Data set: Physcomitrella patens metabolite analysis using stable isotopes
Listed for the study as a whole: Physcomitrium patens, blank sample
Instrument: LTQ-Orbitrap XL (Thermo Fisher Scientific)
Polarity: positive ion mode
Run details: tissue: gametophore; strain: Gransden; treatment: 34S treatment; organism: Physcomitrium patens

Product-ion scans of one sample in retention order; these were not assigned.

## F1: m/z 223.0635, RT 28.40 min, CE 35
below 10%: 211.070 184.087. above 30% of base peak: 209.033.

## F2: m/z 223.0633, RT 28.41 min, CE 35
below 10%: 209.083. 10-30%: 208.128. above 30% of base peak: 207.106.

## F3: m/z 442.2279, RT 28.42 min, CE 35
below 10%: 333.033 349.873 299.112 334.982 424.941. 10-30%: 317.097 247.062 275.298 354.121 294.021 201.043 230.997 368.282 424.152. above 30% of base peak: 350.845 248.924 368.971 275.955.

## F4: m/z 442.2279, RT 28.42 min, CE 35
10-30%: 248.292 275.976 368.978 355.096 406.930 247.138 316.924 335.930 294.044 300.100. above 30% of base peak: 352.035 350.974 369.961 249.074 250.113 317.837 425.459 277.039.

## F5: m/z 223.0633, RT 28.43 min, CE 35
below 10%: 210.001 182.976 207.185. above 30% of base peak: 208.102.

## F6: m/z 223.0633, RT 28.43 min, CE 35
below 10%: 211.103. above 30% of base peak: 209.066.

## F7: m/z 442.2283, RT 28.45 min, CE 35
below 10%: 334.986 201.063 333.016 176.916 298.989 406.057. 10-30%: 316.998 424.502 247.053 275.261 354.054 294.033 230.939 368.125. above 30% of base peak: 350.791 248.925 368.867 276.007.

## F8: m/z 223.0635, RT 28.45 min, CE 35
below 10%: 208.988. above 30% of base peak: 207.099.

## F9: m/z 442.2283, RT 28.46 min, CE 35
below 10%: 177.905. 10-30%: 317.929 275.985 368.851 425.774 355.157 247.061 334.072 294.046 295.121 275.297. above 30% of base peak: 351.937 369.980 350.911 250.022 249.107 276.980 248.238.

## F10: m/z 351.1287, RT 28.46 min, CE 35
below 10%: 264.894 307.209 231.188 213.101 125.059 115.109 305.377 323.279. 10-30%: 247.128 143.137 229.098. above 30% of base peak: 333.027 201.122.

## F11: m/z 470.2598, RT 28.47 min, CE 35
below 10%: 292.001 309.940 171.879 141.161 310.816 294.997 249.074 350.894 235.850. 10-30%: 236.831 219.067 452.028 293.141. above 30% of base peak: 338.897 275.925 294.108 382.053 258.022.

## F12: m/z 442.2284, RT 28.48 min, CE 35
below 10%: 333.106 299.075 304.743 195.196. 10-30%: 276.069 247.033 294.054 354.083 231.144 176.837 368.313 350.109 201.113 334.942. above 30% of base peak: 350.910 248.970 368.948 316.866.

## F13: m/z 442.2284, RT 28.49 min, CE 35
10-30%: 317.890 276.071 368.995 247.134 355.071 248.237 424.972 316.926 231.092 368.257 232.053. above 30% of base peak: 351.958 369.909 249.969 249.007 350.912 277.010 425.654.

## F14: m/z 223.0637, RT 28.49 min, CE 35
10-30%: 208.985. above 30% of base peak: 207.098.

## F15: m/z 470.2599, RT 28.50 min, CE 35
below 10%: 219.032 452.191 172.063 310.052 141.022 248.947 295.035. 10-30%: 237.117 292.176. above 30% of base peak: 338.936 294.052 276.114 382.186 258.022.

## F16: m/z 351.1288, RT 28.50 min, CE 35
below 10%: 228.986 265.015 307.276 315.178 291.324 161.199 124.999 115.080 249.023. 10-30%: 247.073 143.066. above 30% of base peak: 333.242 201.067.

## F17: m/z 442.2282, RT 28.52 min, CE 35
below 10%: 332.945 299.147 335.075. 10-30%: 316.921 247.051 350.137 354.094 275.197 424.302 368.116 231.041 294.059 176.924 201.018. above 30% of base peak: 350.890 248.950 368.859 275.937.

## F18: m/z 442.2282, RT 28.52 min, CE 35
below 10%: 334.033. 10-30%: 368.820 425.658 276.108 248.146 355.093 247.088 300.070 316.777 294.040 231.091. above 30% of base peak: 351.896 369.961 350.977 249.049 250.058 317.947 277.074.

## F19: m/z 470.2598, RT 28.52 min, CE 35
below 10%: 292.038 218.989 310.144 294.866 141.052 172.112 452.246 249.135 247.071 350.973 368.736. 10-30%: 258.144 237.084 275.319. above 30% of base peak: 338.914 275.991 382.102 294.064.

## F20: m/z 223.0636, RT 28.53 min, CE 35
below 10%: 209.061. above 30% of base peak: 207.070.

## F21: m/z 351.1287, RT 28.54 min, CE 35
below 10%: 315.251 143.144 229.020 147.092 265.129 307.045 231.034 264.018. 10-30%: 247.087. above 30% of base peak: 333.068 201.155.

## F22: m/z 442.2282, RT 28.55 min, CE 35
below 10%: 248.299 201.106 333.113 177.067 335.093 299.131 195.141. 10-30%: 275.992 247.069 275.307 354.080 231.011 350.094 294.040. above 30% of base peak: 350.896 249.059 368.809 316.876.

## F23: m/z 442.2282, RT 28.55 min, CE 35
10-30%: 276.053 248.098 355.201 247.020 316.915 231.206 295.116 275.293 424.787 294.031. above 30% of base peak: 351.934 351.059 248.937 250.027 369.847 276.964 369.098 317.993.

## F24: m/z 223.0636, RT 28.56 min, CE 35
below 10%: 208.995. above 30% of base peak: 207.088.

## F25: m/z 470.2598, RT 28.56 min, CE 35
below 10%: 310.004 293.091 248.879 172.012 440.199 295.072 154.035 350.866. 10-30%: 236.790 452.199 218.945 292.097. above 30% of base peak: 339.154 294.032 276.123 382.080 258.088.

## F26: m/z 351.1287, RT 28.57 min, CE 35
below 10%: 293.282 307.090 314.958 229.114 266.047 342.838. 10-30%: 247.070 143.058. above 30% of base peak: 333.074 201.113.

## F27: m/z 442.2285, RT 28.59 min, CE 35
below 10%: 298.942 335.070. 10-30%: 247.067 424.461 354.050 368.235 230.895 294.024 350.029 201.060 332.939 275.185 176.921. above 30% of base peak: 350.859 249.029 368.877 275.935 316.864.

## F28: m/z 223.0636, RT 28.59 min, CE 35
below 10%: 209.035. above 30% of base peak: 207.137.

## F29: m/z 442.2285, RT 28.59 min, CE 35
10-30%: 248.286 250.112 317.987 277.000 368.920 425.398 355.232 247.000 334.147 407.152 295.057 275.288 354.041. above 30% of base peak: 351.838 350.826 249.174 369.991 276.255.

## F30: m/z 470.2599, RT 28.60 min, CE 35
below 10%: 171.932 218.988 440.304 453.073 384.940 292.240 428.946 237.221 407.400 434.048 154.170 220.912. 10-30%: 258.043. above 30% of base peak: 338.824 293.979 382.163 452.067 275.924.

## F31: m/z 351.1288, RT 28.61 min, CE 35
below 10%: 342.043 291.210 299.889 334.312 305.034 227.207 297.319 143.139 315.151 185.150 324.691 219.234 231.176. 10-30%: 247.172 309.761 229.117. above 30% of base peak: 333.119 201.103.

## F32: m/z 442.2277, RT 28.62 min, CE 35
below 10%: 332.912 423.921 368.069. 10-30%: 275.989 317.010 247.086 275.308 354.004 294.140 231.034 299.079 201.061 424.727 405.873 176.876. above 30% of base peak: 350.855 248.862 368.851.

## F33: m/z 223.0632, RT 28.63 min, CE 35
below 10%: 209.034. above 30% of base peak: 207.111.

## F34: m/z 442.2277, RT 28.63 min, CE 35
below 10%: 317.220 294.051. 10-30%: 425.280 317.986 369.115 406.984 247.124 295.108 355.073 300.173 201.052. above 30% of base peak: 351.953 369.992 275.840 350.918 249.145 250.070 276.884.

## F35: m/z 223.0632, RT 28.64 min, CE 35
below 10%: 210.015 182.958 207.221. above 30% of base peak: 208.074.

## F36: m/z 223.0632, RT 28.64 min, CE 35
below 10%: 211.092. above 30% of base peak: 209.060.

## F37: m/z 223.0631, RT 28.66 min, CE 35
10-30%: 208.055 209.049. above 30% of base peak: 207.078.

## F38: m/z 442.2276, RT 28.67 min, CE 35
below 10%: 423.872 405.849 177.138. 10-30%: 317.002 275.321 247.031 354.105 350.301 294.103 333.005 201.168 231.208 335.012 299.030. above 30% of base peak: 351.052 249.020 368.857 276.102.

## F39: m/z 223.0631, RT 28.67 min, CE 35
below 10%: 207.202 210.129 183.071. above 30% of base peak: 208.093.

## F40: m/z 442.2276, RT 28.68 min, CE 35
10-30%: 230.932 406.993 267.068 247.210 355.067. above 30% of base peak: 249.069 425.348 369.766 276.075 352.265 276.995 250.042 248.101 424.680 396.948 317.978 402.176 401.470.

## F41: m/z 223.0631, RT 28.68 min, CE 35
below 10%: 211.025 184.089. above 30% of base peak: 209.056.

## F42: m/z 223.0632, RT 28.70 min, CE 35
below 10%: 209.052. 10-30%: 208.143. above 30% of base peak: 207.110.

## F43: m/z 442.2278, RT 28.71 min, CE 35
below 10%: 177.015 427.055. 10-30%: 423.992 247.018 350.253 424.868 354.181 230.917 275.041 405.932 299.017 332.912 201.117. above 30% of base peak: 248.940 350.913 368.842 275.945 316.814.

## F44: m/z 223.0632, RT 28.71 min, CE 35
below 10%: 183.085 210.115. above 30% of base peak: 208.060.

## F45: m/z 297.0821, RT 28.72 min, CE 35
below 10%: 279.289. above 30% of base peak: 281.092.

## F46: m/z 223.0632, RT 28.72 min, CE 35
below 10%: 211.096 208.250. above 30% of base peak: 209.139.

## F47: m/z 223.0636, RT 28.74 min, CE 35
below 10%: 209.067. 10-30%: 208.132. above 30% of base peak: 207.074.

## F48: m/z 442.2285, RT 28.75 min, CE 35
below 10%: 231.106 401.026. 10-30%: 176.913 275.105 334.706 317.029 293.880 354.181 423.688 405.965 367.998. above 30% of base peak: 351.152 248.944 368.882 275.921 350.413 424.451 247.145.

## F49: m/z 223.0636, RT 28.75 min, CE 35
below 10%: 210.127 183.039 207.019. above 30% of base peak: 208.060.

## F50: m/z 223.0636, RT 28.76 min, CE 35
below 10%: 211.041. above 30% of base peak: 209.047.

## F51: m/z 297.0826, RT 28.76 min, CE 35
below 10%: 279.182. above 30% of base peak: 281.049.

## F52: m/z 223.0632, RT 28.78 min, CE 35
below 10%: 209.055. 10-30%: 208.157. above 30% of base peak: 207.112.

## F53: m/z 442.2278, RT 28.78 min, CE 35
10-30%: 426.960 317.071 401.140 299.016 247.078 231.182 354.115 334.920 333.089 406.155 367.923 316.305. above 30% of base peak: 368.941 351.233 176.806 249.193 423.911 275.870.

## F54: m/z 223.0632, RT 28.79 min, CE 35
below 10%: 210.040 183.002. above 30% of base peak: 208.106.

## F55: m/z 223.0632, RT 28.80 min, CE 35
below 10%: 211.053 184.022. above 30% of base peak: 209.031.

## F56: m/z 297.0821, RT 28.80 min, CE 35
above 30% of base peak: 281.078.

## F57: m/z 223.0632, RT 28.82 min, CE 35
below 10%: 209.087. 10-30%: 208.059. above 30% of base peak: 207.059.

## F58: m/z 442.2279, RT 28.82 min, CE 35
below 10%: 231.096 401.290 423.383 176.144 276.100 354.101 427.194 201.124 406.137 264.909 335.053. 10-30%: 368.270 246.988. above 30% of base peak: 350.975 176.905 424.437 248.861 368.928.

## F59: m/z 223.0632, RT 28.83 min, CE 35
below 10%: 210.057 207.236 182.940. above 30% of base peak: 208.051.

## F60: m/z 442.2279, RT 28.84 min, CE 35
below 10%: 427.185 355.039 248.139 428.117. 10-30%: 407.131 368.738 248.797 426.447 402.032 397.150 295.019 424.436. above 30% of base peak: 425.317 351.957 369.799 350.888 250.062 177.894.

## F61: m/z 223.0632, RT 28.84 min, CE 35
10-30%: 211.086. above 30% of base peak: 209.083.

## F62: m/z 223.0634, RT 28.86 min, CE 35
below 10%: 209.096. 10-30%: 208.126. above 30% of base peak: 207.053.

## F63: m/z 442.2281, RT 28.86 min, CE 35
below 10%: 422.922 231.087 354.064 401.297 247.014 419.094 201.134. 10-30%: 176.186 317.028 276.123 405.812 426.941. above 30% of base peak: 351.184 176.919 369.035 249.158 423.826 368.286.

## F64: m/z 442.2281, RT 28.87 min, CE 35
10-30%: 369.321 249.082 428.025 248.220 400.062 251.087 424.095. above 30% of base peak: 425.051 369.934 351.363 176.929 352.104 250.064 407.063 427.079 402.238 177.821 425.721.

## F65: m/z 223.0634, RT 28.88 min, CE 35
below 10%: 183.045 210.017 207.110. above 30% of base peak: 208.091.

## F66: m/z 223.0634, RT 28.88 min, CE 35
below 10%: 210.941. above 30% of base peak: 209.051.

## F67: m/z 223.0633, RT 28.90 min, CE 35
below 10%: 209.075. 10-30%: 208.079. above 30% of base peak: 207.099.

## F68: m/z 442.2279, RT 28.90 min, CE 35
below 10%: 422.941 405.980 247.977 401.376 334.948 231.082 317.016 201.174 354.065 293.965 367.043. 10-30%: 246.929 427.005. above 30% of base peak: 350.968 424.371 176.863 368.679 249.061.

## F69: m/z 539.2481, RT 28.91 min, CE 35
below 10%: 179.166 481.154 231.103 503.223 215.221 255.215 315.236 437.270 495.207 411.221 419.194 445.286. 10-30%: 521.217. above 30% of base peak: 207.193 455.349 197.188 273.275 291.209.

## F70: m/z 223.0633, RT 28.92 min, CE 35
below 10%: 210.050 183.010. above 30% of base peak: 208.139.

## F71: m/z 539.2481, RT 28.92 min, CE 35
below 10%: 446.057 496.263 232.126 179.166. 10-30%: 292.275 273.161 190.149 291.215 455.191 522.272 482.248 504.153. above 30% of base peak: 456.255 207.117 197.092 274.281 189.185 198.183.

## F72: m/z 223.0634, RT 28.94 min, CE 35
10-30%: 208.086 209.062. above 30% of base peak: 207.074.

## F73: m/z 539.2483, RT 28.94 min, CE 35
below 10%: 481.295 179.156 255.248 231.087 215.150 495.139 437.209 445.102 411.130 419.269 233.213. 10-30%: 521.146. above 30% of base peak: 207.203 455.213 197.189 273.171 189.182 291.146.

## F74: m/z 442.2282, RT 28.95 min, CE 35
10-30%: 247.062 401.419 316.960 275.953 350.345 406.027 425.148 201.101 367.751 397.181 419.124 396.228. above 30% of base peak: 351.174 249.077 368.844 423.711 424.465 426.959.
